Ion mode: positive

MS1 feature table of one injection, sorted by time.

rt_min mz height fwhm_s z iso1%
15.25 527.495 2.1e1 2 - -
15.25 295.116 1.9e1 4 - -
15.26 471.297 6.0e1 6 - -
15.26 566.535 4.0e1 9 - -
15.26 265.109 3.4e1 3 - -
15.26 648.592 3.3e1 5 - -
15.26 146.981 2.9e1 17 - -
15.26 156.997 2.1e1 9 - -
15.26 484.461 2.0e1 9 - -
15.26 556.557 1.4e1 5 - -
15.27 604.539 3.9e1 5 - -
15.27 650.612 3.4e1 5 - -
15.27 494.456 3.3e1 7 - -
15.27 579.536 2.6e1 4 - -
15.27 286.897 2.3e1 6 - -
15.27 541.509 1.9e1 4 - -
15.27 639.362 1.8e1 2 - -
15.27 447.215 1.8e1 4 - -
15.27 531.234 1.8e1 6 - -
15.27 272.615 1.7e1 3 - -
15.27 617.537 1.6e1 5 - -
15.28 471.307 7.1e1 5 - -
15.28 534.464 4.6e1 4 - -
15.28 560.487 4.1e1 12 - -
15.28 568.552 3.6e1 8 - -
15.28 621.234 3.5e1 3 - -
15.28 577.527 2.4e1 4 - -
15.28 468.434 2.0e1 4 - -
15.29 522.474 5.0e1 12 - -
15.29 655.355 2.0e1 7 - -
15.29 137.966 2.0e1 5 - -
15.29 649.369 1.7e1 5 - -
15.29 661.598 1.4e1 3 - -
15.30 592.549 5.9e1 4 - -
15.30 524.486 5.2e1 8 - -
15.30 574.499 4.2e1 3 - -
15.30 676.625 2.9e1 4 - -
15.30 553.511 2.5e1 10 - -
15.30 649.597 2.0e1 6 - -
15.30 651.611 1.8e1 5 - -
15.30 113.520 1.8e1 11 - -
15.30 765.407 1.6e1 3 - -
15.30 559.346 1.6e1 6 - -
15.30 394.190 1.4e1 4 - -
15.31 510.475 5.5e1 11 - -
15.31 578.527 5.1e1 6 - -
15.31 580.536 4.8e1 7 - -
15.31 561.102 4.5e1 2 - -
15.31 357.278 2.8e1 4 - -
15.31 657.198 2.6e1 4 - -
15.31 186.980 7.1e1 13 - -
15.31 110.023 6.0e1 45 - -
15.31 662.607 3.5e1 4 - -
15.31 649.157 3.5e1 3 - -
15.31 551.495 3.2e1 10 - -
15.31 537.491 2.7e1 8 - -
15.31 658.577 2.4e1 4 - -
15.31 523.481 2.2e1 3 - -
15.31 533.457 1.9e1 3 - -
15.31 345.597 1.4e1 3 - -
15.32 617.381 2.8e1 5 - -
15.32 528.508 2.7e1 7 - -
15.32 619.554 2.0e1 3 - -
15.33 592.536 4.8e1 4 - -
15.33 799.464 3.9e1 6 1 62
15.33 142.995 3.9e1 6 - -
15.33 284.906 3.2e1 5 - -
15.33 453.757 3.0e1 3 - -
15.33 480.423 2.9e1 3 1 45
15.33 597.576 2.5e1 7 - -
15.33 927.187 1.9e1 3 - -
15.34 243.881 7.6e1 17 - -
15.34 182.965 7.0e1 3 - -
15.34 512.481 3.6e1 7 - -
15.34 616.528 2.5e1 5 - -
15.34 156.991 1.9e1 9 - -
15.35 828.475 3.8e1 3 - -
15.35 582.559 3.6e1 4 - -
15.35 563.493 3.0e1 4 - -
15.35 674.619 2.8e1 4 - -
15.35 124.967 1.6e1 7 - -
15.36 145.958 5.1e1 13 - -
15.36 223.985 4.6e1 26 - -
15.36 576.509 4.6e1 3 - -
15.36 646.575 3.3e1 4 - -
15.36 532.452 2.5e1 3 - -
15.36 553.526 2.3e1 5 - -
15.36 117.966 2.2e1 12 - -
15.36 141.961 8.0e1 7 - -
15.36 564.517 6.3e1 14 - -
15.36 546.469 3.9e1 11 - -
15.36 591.528 2.6e1 11 - -
15.36 661.604 1.6e1 5 - -
15.37 568.531 4.2e1 4 - -
15.37 241.879 3.0e1 9 - -
15.37 245.875 2.9e1 5 - -
15.37 158.966 2.8e1 11 - -
15.37 519.442 1.8e1 4 - -
15.37 338.328 1.6e1 3 - -
15.38 383.263 4.5e1 4 - -
15.38 610.563 3.6e1 4 - -
15.38 607.543 2.4e1 9 - -
15.38 672.598 2.1e1 5 - -
15.38 542.521 1.9e1 4 - -
15.38 100.963 1.8e1 3 - -
15.38 521.461 1.8e1 4 - -
15.38 508.247 1.5e1 3 - -
15.39 636.594 4.7e1 10 - -
15.39 526.503 4.6e1 12 - -
15.39 588.504 4.1e1 9 - -
15.39 505.227 3.4e1 6 - -
15.39 525.485 2.9e1 6 - -
15.39 537.477 2.9e1 8 - -
15.39 628.542 2.7e1 5 - -
15.39 484.450 2.6e1 7 - -
15.39 715.142 2.4e1 6 - -
15.39 670.588 2.0e1 6 - -
15.39 684.595 1.8e1 9 - -
15.40 688.614 2.7e1 4 - -
15.40 511.474 2.5e1 9 - -
15.41 596.570 4.6e1 4 - -
15.41 317.275 3.9e1 3 - -
15.41 621.579 2.2e1 7 - -
15.41 706.654 1.7e1 6 - -
15.41 541.163 1.4e1 5 - -
15.42 608.563 4.9e1 5 - -
15.42 622.582 4.8e1 7 - -
15.42 540.511 4.8e1 10 - -
15.42 674.608 2.6e1 4 - -
15.42 704.622 1.4e1 4 - -
15.42 733.405 3.5e1 4 - -
15.42 563.505 3.1e1 6 - -
15.42 595.554 2.4e1 6 - -
15.42 369.291 2.3e1 6 - -
15.43 496.451 3.3e1 7 - -
15.43 551.513 3.1e1 5 - -
15.43 532.463 2.7e1 3 - -
15.43 555.531 2.4e1 3 - -
15.43 603.519 2.0e1 4 - -
15.44 182.968 7.5e1 31 - -
15.44 662.616 3.9e1 10 - -
15.44 582.547 3.7e1 5 - -
15.44 638.600 3.2e1 4 - -
15.44 575.505 2.4e1 10 - -
15.44 137.970 1.8e1 2 - -
15.44 124.962 1.8e1 4 - -
15.45 383.257 5.5e1 6 1 24
15.45 650.607 4.2e1 7 - -
15.46 534.469 5.4e1 25 - -
15.46 604.541 4.7e1 9 1 52
15.46 539.497 3.2e1 8 - -
15.46 549.487 2.8e1 12 - -
15.46 453.764 2.7e1 15 - -
15.46 472.302 1.7e1 6 - -
15.46 584.482 1.6e1 4 - -
15.47 524.494 6.0e1 12 1 45
15.47 618.558 5.4e1 12 - -
15.47 608.572 5.2e1 7 - -
15.47 546.465 4.1e1 11 - -
15.47 648.588 3.9e1 6 - -
15.47 712.613 1.8e1 5 - -
15.47 665.651 1.6e1 6 - -
15.47 664.624 4.1e1 3 - -
15.47 527.508 2.0e1 6 - -
15.48 562.499 5.9e1 5 - -
15.48 602.525 5.3e1 11 - -
15.48 508.458 4.5e1 37 - -
15.48 618.550 4.4e1 4 - -
15.48 600.507 3.6e1 14 - -
15.48 284.901 3.0e1 7 - -
15.48 733.393 3.0e1 6 - -
15.48 563.493 2.6e1 3 - -
15.48 484.463 2.3e1 5 - -
15.48 504.434 1.8e1 5 - -
15.48 507.445 1.7e1 4 - -
15.49 590.528 6.0e1 18 - -
15.49 520.453 4.2e1 4 - -
15.49 658.593 3.3e1 12 - -
15.49 614.530 3.0e1 9 - -
15.49 621.589 2.9e1 5 - -
15.49 639.610 2.2e1 6 - -
15.49 715.152 2.2e1 5 - -
15.49 573.484 2.0e1 4 - -
15.49 492.434 1.8e1 4 - -
15.49 495.446 1.8e1 7 - -
15.49 464.267 1.5e1 3 - -
15.49 694.671 1.4e1 6 - -
15.50 636.602 4.2e1 2 - -
15.50 638.618 3.8e1 3 - -
15.50 583.560 2.6e1 3 - -
15.50 647.588 2.5e1 3 - -
15.50 317.271 2.2e1 3 - -
15.50 114.022 1.9e1 5 - -
15.51 243.878 5.7e1 15 - -
15.51 142.993 4.5e1 7 - -
15.51 632.577 4.2e1 11 - -
15.51 113.970 3.8e1 24 - -
15.51 335.299 3.1e1 4 - -
15.51 651.628 2.3e1 4 - -
15.51 544.449 2.2e1 5 - -
15.51 456.427 1.6e1 5 - -
15.52 423.292 8.0e1 5 - -
15.52 548.475 4.6e1 5 - -
15.52 579.527 4.2e1 11 - -
15.52 663.607 2.6e1 4 - -
15.52 569.526 2.2e1 4 - -
15.52 542.521 1.8e1 3 - -
15.52 419.288 1.4e1 4 - -
15.53 578.521 6.7e1 3 - -
15.53 616.543 3.9e1 11 - -
15.53 498.468 3.9e1 5 - -
15.53 556.539 3.0e1 5 - -
15.53 623.600 2.8e1 3 - -
15.53 146.986 2.7e1 9 - -
15.53 528.515 2.2e1 4 - -
15.53 550.494 7.7e1 8 - -
15.53 536.484 6.6e1 35 - -
15.53 606.551 5.8e1 4 - -
15.53 782.507 4.0e1 4 - -
15.53 427.280 3.0e1 4 - -
15.53 505.219 2.7e1 5 - -
15.53 688.636 2.3e1 8 - -
15.54 575.487 2.1e1 4 - -
15.55 588.513 4.9e1 9 - -
15.55 508.451 4.3e1 7 1 51
15.55 646.573 3.4e1 7 - -
15.55 137.971 1.4e1 3 - -
15.56 639.626 2.6e1 4 - -
15.56 511.476 2.1e1 6 - -
15.56 556.551 1.9e1 6 - -
15.57 622.582 5.7e1 7 - -
15.57 662.617 4.4e1 7 - -
15.57 579.537 3.5e1 4 - -
15.57 628.529 3.0e1 8 - -
15.57 688.614 2.9e1 4 - -
15.57 514.500 2.7e1 6 - -
15.57 138.985 2.5e1 6 - -
15.57 587.492 2.3e1 4 - -
15.57 575.506 2.1e1 4 - -
15.58 548.484 5.5e1 17 - -
15.58 563.499 4.2e1 8 - -
15.58 644.557 3.4e1 4 - -
15.58 413.251 2.4e1 10 - -
15.58 535.468 2.2e1 6 - -
15.58 468.433 2.0e1 4 - -
15.58 552.514 7.0e1 20 - -
15.58 646.589 4.7e1 6 - -
15.58 650.607 3.7e1 2 - -
15.58 518.436 1.9e1 4 - -
15.58 702.657 1.8e1 4 - -
15.59 604.543 6.5e1 10 - -
15.59 672.596 3.1e1 4 - -
15.59 555.521 2.5e1 4 - -
15.59 612.453 2.1e1 4 - -
15.59 619.389 1.6e1 5 - -
15.60 633.369 5.6e1 4 - -
15.60 568.534 5.0e1 5 - -
15.60 506.444 3.1e1 13 - -
15.60 158.963 2.4e1 9 - -
15.60 634.384 2.2e1 5 - -
15.60 117.966 1.6e1 3 - -
15.61 566.533 7.9e1 14 - -
15.61 616.537 4.8e1 5 - -
15.61 582.557 4.5e1 12 - -
15.61 523.476 2.8e1 10 - -
15.61 692.643 2.3e1 6 - -
15.61 640.553 2.1e1 6 - -
15.61 509.461 2.1e1 6 - -
15.61 691.653 1.8e1 10 - -
15.62 562.500 6.0e1 8 - -
15.62 634.592 5.5e1 9 - -
15.62 664.626 4.5e1 5 - -
15.62 496.459 4.1e1 8 - -
15.62 933.579 3.8e1 6 1 44
15.62 567.529 3.7e1 15 - -
15.62 607.551 3.5e1 5 - -
15.62 541.512 2.8e1 6 - -
15.62 661.408 2.7e1 4 - -
15.62 654.554 2.6e1 5 - -
15.62 963.490 1.4e1 5 - -
15.63 576.506 7.0e1 4 - -
15.63 522.464 4.6e1 4 - -
15.63 508.458 3.9e1 10 - -
15.63 589.505 3.1e1 7 - -
15.63 569.548 2.4e1 3 - -
15.63 693.652 2.2e1 3 - -
15.63 625.626 2.0e1 5 - -
15.64 526.503 5.0e1 8 - -
15.64 586.487 3.3e1 6 - -
15.64 715.136 3.1e1 9 - -
15.64 649.601 3.0e1 9 - -
15.64 704.648 2.8e1 5 - -
15.64 651.613 2.5e1 14 - -
15.64 140.962 2.1e1 5 - -
15.64 706.657 2.1e1 4 - -
15.64 615.517 2.0e1 5 - -
15.64 932.553 6.8e1 10 - -
15.64 610.584 5.0e1 5 - -
15.64 624.600 4.2e1 6 - -
15.64 646.575 4.1e1 6 - -
15.64 642.553 3.6e1 7 - -
15.64 142.995 3.0e1 6 - -
15.64 573.364 2.9e1 4 - -
15.64 544.456 2.2e1 8 - -
15.65 632.576 4.9e1 7 - -
15.65 609.568 3.2e1 17 - -
15.65 595.562 3.1e1 4 - -
15.65 273.162 2.0e1 5 - -
15.65 301.134 1.7e1 6 - -
15.65 495.439 1.5e1 7 - -
15.66 141.963 7.2e1 11 - -
15.66 140.998 6.0e1 7 - -
15.66 632.565 4.2e1 18 - -
15.66 607.558 3.5e1 4 - -
15.66 146.981 3.2e1 7 - -
15.66 453.772 2.0e1 7 - -
15.66 427.285 1.9e1 4 - -
15.67 510.466 5.1e1 8 - -
15.67 662.604 4.6e1 4 - -
15.67 623.594 3.4e1 7 - -
15.67 494.443 3.2e1 5 - -
15.67 546.466 2.9e1 5 - -
15.67 555.528 2.8e1 5 - -
15.67 525.504 2.6e1 4 - -
15.67 165.988 2.1e1 6 - -
15.68 406.312 5.8e1 13 - -
15.68 540.521 5.2e1 8 - -
15.68 602.519 5.0e1 6 - -
15.68 646.592 4.5e1 4 - -
15.68 486.236 3.5e1 9 - -
15.68 284.904 3.2e1 5 - -
15.68 593.532 3.1e1 3 - -
15.69 338.326 5.0e1 4 1 30
15.69 656.577 3.2e1 6 - -
15.69 783.512 3.2e1 5 - -
15.69 100.966 1.6e1 5 - -
15.69 186.977 4.7e1 9 - -
15.69 568.407 2.8e1 3 - -
15.69 626.497 1.5e1 5 - -
15.70 524.484 6.0e1 19 - -
15.70 610.596 5.4e1 5 1 43
15.70 638.608 4.8e1 7 - -
15.70 596.574 4.7e1 7 - -
15.70 619.571 2.3e1 6 - -
15.70 136.026 1.5e1 11 - -
15.71 144.986 6.3e1 36 - -
15.71 540.509 6.2e1 6 - -
15.71 577.503 3.8e1 4 - -
15.71 647.587 3.0e1 6 - -
15.72 620.569 6.5e1 14 1 53
15.72 562.491 6.4e1 8 - -
15.72 574.488 5.2e1 5 - -
15.72 599.373 2.8e1 4 - -
15.72 670.584 2.7e1 6 - -
15.72 528.501 2.5e1 6 - -
15.72 661.580 2.2e1 5 - -
15.72 587.514 1.7e1 4 - -
15.72 366.249 1.3e1 3 - -
15.73 658.573 4.5e1 8 - -
15.73 616.542 4.5e1 6 - -
15.73 607.565 3.5e1 6 - -
15.73 508.467 3.2e1 7 - -
15.73 553.358 2.6e1 4 - -
15.73 113.969 2.2e1 5 - -
15.74 550.505 6.1e1 5 - -
15.74 674.599 3.9e1 3 - -
15.74 158.963 2.3e1 7 - -
15.74 728.643 1.6e1 5 - -
15.74 245.883 1.5e1 4 - -
15.75 512.487 4.9e1 12 - -
15.75 579.525 4.0e1 10 - -
15.75 146.987 3.2e1 7 - -
15.75 704.655 3.1e1 16 - -
15.75 513.477 2.2e1 4 - -
15.75 657.589 1.4e1 4 - -
15.75 552.515 8.3e1 11 1 50
15.75 590.529 7.5e1 16 - -
15.75 606.555 7.5e1 11 - -
15.75 365.255 4.1e1 5 - -
15.75 619.555 3.2e1 5 - -
15.75 642.542 2.9e1 11 - -
15.75 365.087 1.7e1 3 - -
15.75 499.488 1.4e1 5 - -
15.76 604.538 7.8e1 12 - -
15.76 554.531 6.8e1 23 - -
15.76 608.570 6.5e1 11 - -
15.76 676.619 3.9e1 23 - -
15.76 625.598 3.3e1 6 - -
15.76 601.510 2.7e1 6 - -
15.76 698.621 1.6e1 4 - -
15.77 610.583 5.6e1 3 - -
15.77 650.609 5.5e1 15 - -
15.77 526.497 5.3e1 8 - -
15.77 574.494 4.5e1 13 - -
15.77 549.481 3.0e1 10 - -
15.77 535.470 2.4e1 2 - -
15.77 665.621 1.9e1 4 - -
15.77 758.535 1.4e1 6 - -
15.78 568.540 6.6e1 8 - -
15.78 352.181 5.3e1 2 - -
